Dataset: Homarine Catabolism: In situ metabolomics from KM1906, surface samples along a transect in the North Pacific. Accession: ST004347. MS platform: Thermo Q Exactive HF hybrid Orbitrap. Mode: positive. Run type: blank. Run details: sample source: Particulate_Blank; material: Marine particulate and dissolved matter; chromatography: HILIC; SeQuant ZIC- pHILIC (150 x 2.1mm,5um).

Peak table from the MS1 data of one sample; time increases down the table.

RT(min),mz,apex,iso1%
10.47,159.030,4.7e4,-
10.47,215.088,4.5e4,-
10.50,230.047,1.1e5,-
10.50,346.038,4.6e4,-
10.50,105.045,4.4e4,-
10.50,476.551,3.3e4,-
10.51,685.567,7.4e4,-
10.51,169.072,5.4e4,-
10.51,343.042,5.3e4,-
10.53,156.139,5.4e4,-
10.53,97.040,3.7e4,-
10.54,422.548,1.2e5,-
10.54,170.027,4.5e4,-
10.56,95.049,6.8e4,-
10.57,717.561,8.9e4,-
10.57,793.571,5.0e4,-
10.57,612.054,3.8e4,-
10.59,523.562,1.3e5,-
10.59,507.046,9.0e4,-
10.59,657.068,7.7e4,-
10.59,687.565,7.6e4,-
10.59,876.071,7.1e4,-
10.59,236.987,5.0e4,-
10.59,415.558,4.8e4,-
10.59,93.041,4.6e4,-
10.59,447.552,4.6e4,-
10.60,528.555,1.4e5,-
10.60,607.560,7.4e4,-
10.60,90.061,7.3e4,-
10.60,423.546,6.3e4,-
10.60,274.274,5.1e4,-
10.62,309.552,9.9e4,-
10.62,688.563,7.0e4,-
10.62,200.008,3.4e4,-
10.62,157.978,2.8e4,-
10.63,668.052,6.3e4,-
10.63,95.546,5.3e4,-
10.65,582.556,1.2e5,-
10.65,602.018,7.8e4,-
10.65,870.079,7.3e4,-
10.65,291.038,7.1e4,-
10.65,101.108,6.6e4,-
10.65,91.543,4.6e4,-
10.65,418.054,4.4e4,-
10.66,718.559,7.5e4,-
10.66,439.014,3.9e4,-
10.66,226.053,3.8e4,-
10.68,821.071,1.2e5,-
10.68,556.554,1.0e5,-
10.68,576.565,9.4e4,-
10.68,215.088,5.6e4,-
10.68,794.570,4.9e4,-
10.69,736.574,7.6e4,-
10.69,823.068,6.7e4,-
10.69,339.346,5.2e4,-
10.71,605.563,8.6e4,-
10.71,226.180,5.5e4,-
10.72,232.044,1.4e5,-
10.72,601.019,1.2e5,-
10.72,420.051,6.8e4,-
10.72,105.091,5.1e4,-
10.72,196.067,5.0e4,-
10.72,143.049,4.7e4,-
10.74,819.073,9.5e4,-
10.75,454.042,6.6e4,-
10.75,200.002,4.9e4,-
10.75,294.885,3.7e4,-
10.77,73.035,1.2e5,-
10.77,661.063,1.2e5,-
10.77,599.022,9.4e4,-
10.77,359.509,7.1e4,-
10.78,871.079,1.2e5,-
10.78,685.566,8.4e4,-
10.78,791.573,5.5e4,-
10.80,314.544,1.2e5,-
10.80,64.017,4.1e4,-
10.81,581.558,1.4e5,-
10.81,875.073,1.3e5,55
10.81,602.068,1.2e5,-
10.81,602.018,1.1e5,-
10.81,686.566,9.7e4,-
10.81,576.566,6.8e4,-
10.84,368.546,8.6e4,-
10.84,446.553,7.3e4,-
10.84,284.048,5.1e4,-
10.84,170.951,4.5e4,-
10.86,737.572,1.4e5,-
10.86,742.565,1.3e5,-
10.86,762.026,1.2e5,-
10.86,760.029,1.2e5,-
10.86,440.013,6.0e4,-
10.86,668.053,5.2e4,-
10.87,659.065,1.3e5,-
10.87,874.074,1.2e5,-
10.87,758.032,9.8e4,-
10.87,792.571,8.9e4,-
10.87,286.045,8.5e4,-
10.87,227.257,8.5e4,-
10.87,95.049,6.7e4,-
10.87,346.039,6.2e4,-
